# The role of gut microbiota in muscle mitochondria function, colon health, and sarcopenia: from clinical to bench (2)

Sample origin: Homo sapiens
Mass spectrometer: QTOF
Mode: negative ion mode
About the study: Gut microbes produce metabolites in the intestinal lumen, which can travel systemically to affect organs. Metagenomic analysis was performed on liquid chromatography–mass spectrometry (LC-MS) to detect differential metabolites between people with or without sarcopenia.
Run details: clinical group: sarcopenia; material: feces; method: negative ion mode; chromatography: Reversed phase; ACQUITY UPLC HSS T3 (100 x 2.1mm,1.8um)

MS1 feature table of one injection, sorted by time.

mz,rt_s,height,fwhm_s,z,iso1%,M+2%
268.953,359,3.5e2,10,-,-,-
421.258,360,4.7e2,7,-,-,-
393.194,360,1.2e3,7,-,-,-
565.282,360,5.0e2,6,-,-,-
589.216,360,5.0e2,5,-,-,-
413.200,361,4.3e2,8,-,-,-
465.246,361,4.1e2,2,-,-,-
257.082,361,3.3e2,2,-,-,-
217.850,361,2.5e2,5,-,-,-
485.184,361,4.7e2,13,-,-,-
110.984,361,3.3e2,7,-,-,-
203.832,362,4.2e2,19,-,-,-
527.356,362,3.4e2,2,-,-,-
440.275,362,2.6e2,3,-,-,-
485.219,362,1.2e3,6,1,23,-
515.266,362,5.3e2,12,-,-,-
394.242,362,3.1e2,3,-,-,-
331.248,363,1.0e3,5,-,-,-
395.243,363,4.3e2,4,-,-,-
343.212,363,3.7e2,5,-,-,-
211.134,363,6.1e2,2,-,-,-
354.009,363,4.6e2,2,-,-,-
437.253,363,3.9e2,14,-,-,-
467.228,364,1.3e3,3,1,30,-
448.305,364,1.3e3,3,1,31,-
407.279,364,3.3e2,4,-,-,-
579.187,364,5.3e2,2,-,-,-
520.217,364,4.3e2,5,-,-,-
557.205,365,1.6e3,3,1,34,-
573.229,365,1.5e3,3,-,-,-
544.215,365,1.0e3,3,-,-,-
541.240,365,6.5e2,4,-,-,-
624.074,365,5.9e2,3,-,-,-
379.175,365,5.2e2,5,-,-,-
584.102,365,3.9e2,2,-,-,-
315.128,365,3.8e2,24,-,-,-
442.189,365,6.8e2,4,-,-,-
426.194,365,5.1e2,3,-,-,-
442.289,365,3.2e2,2,-,-,-
451.268,366,1.1e3,3,-,-,-
471.287,366,8.2e2,3,-,-,-
626.089,366,8.0e2,3,-,-,-
514.263,366,5.4e2,3,-,-,-
457.278,366,2.6e2,4,-,-,-
305.175,366,9.3e2,3,-,-,-
628.086,366,7.9e2,3,-,-,-
566.190,366,5.4e2,3,-,-,-
359.206,366,4.2e2,4,-,-,-
569.311,366,4.2e2,20,-,-,-
495.331,367,1.6e3,4,1,29,-
590.112,367,8.3e2,3,1,37,75
563.215,367,6.6e2,3,-,-,-
550.223,367,6.6e2,3,-,-,-
579.241,367,6.5e2,3,-,-,-
498.290,367,4.7e2,3,-,-,-
423.272,367,4.2e2,6,-,-,-
473.283,367,3.6e2,2,-,-,-
373.168,367,3.3e2,4,-,-,-
554.135,367,2.8e2,2,-,-,-
602.220,367,1.0e3,3,1,44,-
403.269,367,9.9e2,7,-,-,-
457.222,367,9.1e2,4,-,-,-
680.081,367,8.8e2,3,-,-,-
631.235,367,7.0e2,3,-,-,-
617.168,367,6.4e2,3,-,-,-
599.245,367,6.1e2,3,-,-,-
637.191,367,6.0e2,2,-,-,-
473.252,367,4.8e2,3,-,-,-
553.220,367,4.6e2,3,-,-,-
678.084,368,7.8e2,3,-,-,-
575.201,368,5.6e2,3,-,-,-
341.196,368,5.1e2,6,-,-,-
397.168,368,4.4e2,6,-,-,-
287.223,368,4.8e2,2,-,-,-
103.977,368,3.5e2,5,-,-,-
981.016,368,2.9e2,17,-,-,-
173.012,369,3.0e2,3,-,-,-
485.184,369,5.5e2,4,-,-,-
493.314,369,3.9e2,20,-,-,-
394.195,369,3.2e2,2,-,-,-
455.263,369,2.9e2,12,-,-,-
407.279,370,4.8e2,2,-,-,-
210.950,370,2.7e2,2,-,-,-
443.210,370,5.5e2,7,-,-,-
198.907,370,4.3e2,4,-,-,-
216.881,370,2.9e2,3,-,-,-
393.276,370,2.8e2,2,-,-,-
331.248,371,1.6e3,10,1,22,-
391.211,371,6.7e2,3,-,-,-
257.175,371,3.9e2,8,-,-,-
170.886,371,3.4e2,3,-,-,-
203.832,371,3.2e2,3,-,-,-
409.222,371,9.3e2,4,-,-,-
405.263,371,5.2e2,2,-,-,-
222.830,371,4.0e2,3,-,-,-
281.247,371,3.5e2,5,-,-,-
224.827,371,3.0e2,7,-,-,-
465.285,372,3.6e2,3,-,-,-
413.199,372,5.2e2,3,-,-,-
573.186,372,4.9e2,2,-,-,-
600.204,373,1.3e3,3,1,33,-
255.151,373,1.2e3,4,-,-,-
615.152,373,7.8e2,3,-,-,-
597.229,373,6.3e2,3,-,-,-
455.206,373,6.3e2,3,-,-,-
483.295,373,3.1e2,9,-,-,-
451.268,373,1.4e3,4,1,30,-
680.064,373,1.0e3,3,-,-,-
129.092,373,9.9e2,3,-,-,-
394.243,373,5.0e2,8,-,-,-
635.175,373,4.6e2,3,-,-,-
473.217,373,3.5e2,3,-,-,-
167.107,373,2.8e2,2,-,-,-
514.264,374,6.0e2,3,-,-,-
492.006,374,3.9e2,3,-,-,-
173.012,374,3.3e2,2,-,-,-
159.045,374,7.8e2,3,-,-,-
439.269,374,3.7e2,21,-,-,-
541.284,374,3.5e2,3,-,-,-
204.030,375,1.1e3,3,-,-,-
363.155,375,6.1e2,3,-,-,-
249.015,375,4.4e2,4,-,-,-
399.220,375,4.1e2,7,-,-,-
461.000,375,3.4e2,2,-,-,-
224.061,375,3.3e2,6,-,-,-
300.160,375,7.3e2,3,-,-,-
299.185,376,1.6e3,3,-,-,-
467.241,376,3.3e2,4,-,-,-
110.984,376,2.9e2,5,-,-,-
299.092,377,3.6e2,2,-,-,-
266.606,378,4.0e2,18,-,-,-
509.345,378,3.2e2,2,-,-,-
401.199,378,3.8e2,10,-,-,-
222.829,378,3.4e2,5,-,-,-
405.263,379,6.7e2,5,-,-,-
341.197,379,6.2e2,3,-,-,-
513.287,379,4.8e2,19,-,-,-
477.285,379,7.0e2,4,-,-,-
407.207,379,4.8e2,6,-,-,-
194.928,380,7.6e2,109,-,-,-
496.272,380,7.4e2,4,-,-,-
467.210,380,3.8e2,3,-,-,-
258.819,380,3.1e2,7,-,-,-
195.933,381,6.7e2,58,-,-,-
223.840,381,4.8e2,55,-,-,-
173.013,381,4.3e2,58,-,-,-
416.217,381,4.2e2,3,-,-,-
517.242,381,2.5e2,4,-,-,-
220.845,381,4.1e2,37,-,-,-
366.173,382,8.7e2,8,-,-,-
407.279,382,3.5e2,2,-,-,-
255.159,382,2.9e2,9,-,-,-
141.128,382,7.0e2,36,-,-,-
203.832,382,4.6e2,22,-,-,-
222.832,382,3.9e2,3,-,-,-
573.223,382,3.1e2,2,-,-,-
463.305,383,5.3e2,4,-,-,-
497.347,383,3.7e2,2,-,-,-
511.361,383,2.9e2,3,-,-,-
463.269,383,4.5e2,11,-,-,-
441.284,383,4.1e2,29,-,-,-
529.281,383,3.1e2,8,-,-,-
241.793,384,3.9e2,6,-,-,-
554.315,384,2.6e2,3,-,-,-
224.826,384,3.9e2,21,-,-,-
143.108,385,1.5e3,35,-,-,-
629.259,385,3.3e2,3,-,-,-
569.310,385,3.2e2,6,-,-,-
467.300,385,3.2e2,3,-,-,-
259.816,385,1.2e3,49,-,-,-
596.287,385,5.0e2,3,-,-,-
172.884,385,2.7e2,5,-,-,-
333.170,386,5.6e2,2,-,-,-
511.236,386,4.6e2,5,-,-,-
565.282,386,4.2e2,30,-,-,-
411.237,386,4.1e2,7,-,-,-
407.206,386,7.6e2,4,-,-,-
512.246,386,3.5e2,4,-,-,-
509.311,387,2.8e2,2,-,-,-
435.285,388,5.4e2,5,-,-,-
449.289,388,5.4e2,8,-,-,-
257.174,388,3.6e2,10,-,-,-
192.958,388,7.8e2,92,-,-,-
373.168,388,5.5e2,12,-,-,-
510.350,388,3.8e2,5,-,-,-
376.187,388,3.5e2,9,-,-,-
268.953,388,3.5e2,11,-,-,-
437.253,388,2.6e2,4,-,-,-
418.212,389,1.4e3,4,1,27,-
416.196,389,5.8e2,4,-,-,-
587.285,389,5.4e2,4,-,-,-
481.207,389,5.1e2,3,-,-,-
279.123,389,5.0e2,2,-,-,-
193.816,389,4.6e2,33,-,-,-
415.231,389,3.5e2,3,-,-,-
417.199,389,2.8e2,4,-,-,-
407.279,389,5.8e2,9,-,-,-
454.190,389,5.7e2,3,-,-,-
241.793,389,3.2e2,5,-,-,-
589.300,390,4.9e2,5,-,-,-
391.211,390,3.5e2,4,-,-,-
145.864,390,2.5e2,3,-,-,-
451.268,390,4.8e2,3,-,-,-
363.180,390,4.6e2,3,-,-,-
554.311,390,4.3e2,7,-,-,-
443.209,390,2.8e2,3,-,-,-
158.847,390,2.2e2,5,-,-,-
409.222,391,9.1e2,4,-,-,-
509.347,392,1.0e3,7,-,-,-
485.303,392,6.6e2,7,-,-,-
512.321,392,5.4e2,6,-,-,-
485.220,392,4.4e2,26,-,-,-
363.941,392,3.6e2,23,-,-,-
343.211,392,3.3e2,3,-,-,-
493.280,392,3.3e2,3,-,-,-
572.326,392,3.6e2,3,-,-,-
397.204,393,4.8e2,5,-,-,-
364.939,393,2.6e2,4,-,-,-
291.160,393,5.9e2,3,-,-,-
446.290,393,5.5e2,2,-,-,-
467.301,393,3.1e2,4,-,-,-
198.907,394,4.1e2,22,-,-,-
362.159,394,6.1e2,2,-,-,-
493.223,394,3.6e2,4,-,-,-
217.850,394,2.6e2,7,-,-,-
377.256,395,1.3e3,3,-,-,-
420.228,395,7.0e2,3,-,-,-
299.165,395,6.5e2,3,-,-,-
439.248,395,4.5e2,2,-,-,-
495.330,395,4.7e2,20,-,-,-
222.831,395,4.1e2,12,-,-,-
523.236,395,3.8e2,2,-,-,-
465.285,396,4.6e2,16,-,-,-
395.243,396,1.6e3,4,1,24,-
110.984,396,4.8e2,21,-,-,-
484.301,397,5.6e2,3,-,-,-
509.308,397,2.8e2,3,-,-,-
515.267,398,7.7e2,5,-,-,-
329.232,398,5.8e2,11,-,-,-
451.269,399,9.5e2,4,1,39,-
485.306,399,4.2e2,7,-,-,-
487.242,399,3.3e2,2,-,-,-
399.183,399,8.3e2,5,-,-,-
449.289,399,6.3e2,5,-,-,-
405.263,399,5.2e2,3,-,-,-
389.268,400,4.4e2,2,-,-,-
499.289,400,4.1e2,4,-,-,-
371.189,400,4.4e2,4,-,-,-
349.165,400,3.6e2,2,-,-,-
409.222,401,3.0e2,3,-,-,-
493.314,401,2.8e2,3,-,-,-
499.914,401,2.7e2,5,-,-,-
443.211,401,3.4e2,5,-,-,-
364.937,401,3.1e2,3,-,-,-
583.290,401,2.6e2,3,-,-,-
470.274,402,1.1e3,3,-,-,-
255.159,402,4.2e2,8,-,-,-
203.832,402,3.2e2,19,-,-,-
443.255,402,1.3e3,3,1,29,38
243.160,403,5.4e2,3,-,-,-
257.175,403,2.9e2,7,-,-,-
155.866,403,2.7e2,2,-,-,-
483.294,404,4.3e2,42,-,-,-
509.309,404,3.7e2,12,-,-,-
413.253,404,2.4e2,3,-,-,-
317.066,405,9.8e2,9,-,-,-
531.300,405,5.5e2,7,-,-,-
397.167,405,4.0e2,16,-,-,-
224.826,405,3.1e2,3,-,-,-
634.887,405,2.3e2,3,-,-,-
441.284,406,2.8e2,6,-,-,-
511.272,406,4.3e2,12,-,-,-
409.222,406,3.2e2,3,-,-,-
498.287,407,1.0e3,4,-,-,-
602.068,407,9.4e2,3,-,-,-
604.065,407,9.1e2,3,-,-,-
487.199,407,5.3e2,6,-,-,-
463.305,407,5.1e2,4,-,-,-
983.990,407,4.1e2,213,-,-,-
315.127,407,3.4e2,11,-,-,-
211.000,407,3.0e2,12,-,-,-
114.934,407,2.7e2,3,-,-,-
364.939,407,3.3e2,3,-,-,-
395.243,408,4.3e2,3,-,-,-
465.286,409,3.6e2,4,-,-,-
377.197,409,3.4e2,3,-,-,-
567.296,409,4.2e2,23,-,-,-
447.237,410,7.2e2,3,-,-,-
172.884,410,4.8e2,8,-,-,-
222.830,410,4.1e2,12,-,-,-
401.199,410,3.8e2,3,-,-,-
115.077,410,4.8e2,2,-,-,-
393.227,411,7.9e2,6,-,-,-
393.276,411,4.8e2,69,-,-,-
556.329,411,2.8e2,6,-,-,-
227.129,411,1.4e3,3,-,-,-
414.177,411,3.4e2,3,-,-,-
119.948,411,3.0e2,4,-,-,-
514.337,412,6.5e2,2,-,-,-
170.887,412,5.4e2,36,-,-,-
511.362,412,7.7e2,3,-,-,-
487.318,412,7.2e2,3,-,-,-
198.907,412,5.1e2,89,-,-,-
329.232,412,4.8e2,4,-,-,-
451.305,412,3.5e2,4,-,-,-
194.956,412,3.1e2,3,-,-,-
491.299,413,4.0e2,25,-,-,-
224.826,413,3.1e2,9,-,-,-
368.189,413,9.3e2,11,-,-,-
470.274,413,5.8e2,5,-,-,-
158.939,413,3.8e2,4,-,-,-
445.254,413,3.4e2,2,-,-,-
634.887,413,2.4e2,4,-,-,-
443.256,414,8.4e2,4,-,-,-
417.321,414,8.3e2,68,-,-,-
391.284,414,8.7e2,7,-,-,-
193.816,414,3.6e2,12,-,-,-
391.177,414,3.4e2,4,-,-,-
431.254,414,3.0e2,2,-,-,-
521.345,414,2.9e2,5,-,-,-
187.134,415,4.1e2,4,-,-,-
115.921,415,3.7e2,14,-,-,-
315.127,415,3.5e2,7,-,-,-
549.378,415,6.6e2,3,-,-,-
525.333,415,4.7e2,3,-,-,-
377.199,415,4.1e2,4,-,-,-
479.300,416,1.3e3,4,1,27,-
155.144,416,7.1e2,37,-,-,-
290.175,416,4.6e2,3,-,-,-
565.282,417,5.0e2,15,-,-,-
465.286,417,3.5e2,14,-,-,-
391.210,417,2.8e2,2,-,-,-
511.301,418,6.7e2,3,-,-,-
317.174,418,4.7e2,2,-,-,-
556.334,418,3.6e2,4,-,-,-
364.938,418,3.1e2,8,-,-,-
465.319,418,9.8e2,4,-,-,-
467.298,419,4.3e2,38,-,-,-
528.315,419,3.4e2,3,-,-,-
439.268,419,2.8e2,4,-,-,-
393.227,419,2.7e2,5,-,-,-
143.108,420,9.5e2,4,-,-,-
399.219,420,7.5e2,6,-,-,-
493.223,420,1.3e3,5,1,21,-
556.218,420,7.8e2,9,-,-,-
201.802,420,7.3e2,166,-,-,-
389.269,420,7.0e2,4,-,-,-
557.348,420,3.3e2,9,-,-,-
529.866,421,3.3e2,8,-,-,-
243.790,421,2.9e2,9,-,-,-
257.175,422,1.3e3,3,-,-,-
405.263,422,8.9e2,3,-,-,-
347.222,422,5.3e2,2,-,-,-
468.259,422,3.4e2,2,-,-,-
509.309,422,4.6e2,30,-,-,-
361.200,423,5.4e2,5,-,-,-
194.956,423,3.4e2,5,-,-,-
525.251,423,2.9e2,4,-,-,-
487.199,423,6.8e2,5,-,-,-
496.235,423,3.4e2,2,-,-,-
981.014,424,3.0e2,4,-,-,-
410.229,424,8.1e2,2,-,-,-
195.769,424,3.1e2,5,-,-,-
427.261,425,9.2e2,4,-,-,-
515.302,425,6.7e2,18,-,-,-
117.020,425,4.0e2,83,-,-,-
429.256,425,3.4e2,2,-,-,-
407.279,425,3.3e2,3,-,-,-
485.220,426,4.9e2,4,-,-,-
371.188,426,2.9e2,2,-,-,-
537.331,427,4.2e2,7,-,-,-
485.306,427,3.0e2,4,-,-,-
222.829,427,3.7e2,8,-,-,-
486.317,428,8.3e2,3,-,-,-
364.938,428,3.2e2,8,-,-,-
678.307,428,3.1e2,5,-,-,-
856.454,428,6.2e2,4,-,-,-
514.294,428,3.3e2,2,-,-,-
531.298,429,6.9e2,6,-,-,-
493.313,429,4.5e2,54,-,-,-
617.329,429,3.2e2,2,-,-,-
465.288,429,2.6e2,3,-,-,-
448.305,429,1.6e3,3,1,28,-
511.325,429,9.9e2,6,1,37,-
631.320,430,1.5e3,3,1,37,25
504.222,430,4.4e2,2,-,-,-
224.826,430,2.8e2,2,-,-,-
537.325,430,5.8e2,10,-,-,-
441.227,430,5.4e2,3,-,-,-
634.887,430,2.3e2,5,-,-,-
657.330,431,1.1e3,6,-,-,-
356.170,431,7.1e2,3,-,-,-
457.279,431,3.3e2,13,-,-,-
691.298,431,3.2e2,4,-,-,-
556.329,431,1.4e3,4,1,35,-
615.314,431,4.9e2,5,-,-,-
654.312,432,1.0e3,4,1,50,-
589.301,432,7.7e2,3,-,-,-
627.293,432,7.3e2,4,-,-,-
391.212,432,6.3e2,6,-,-,-
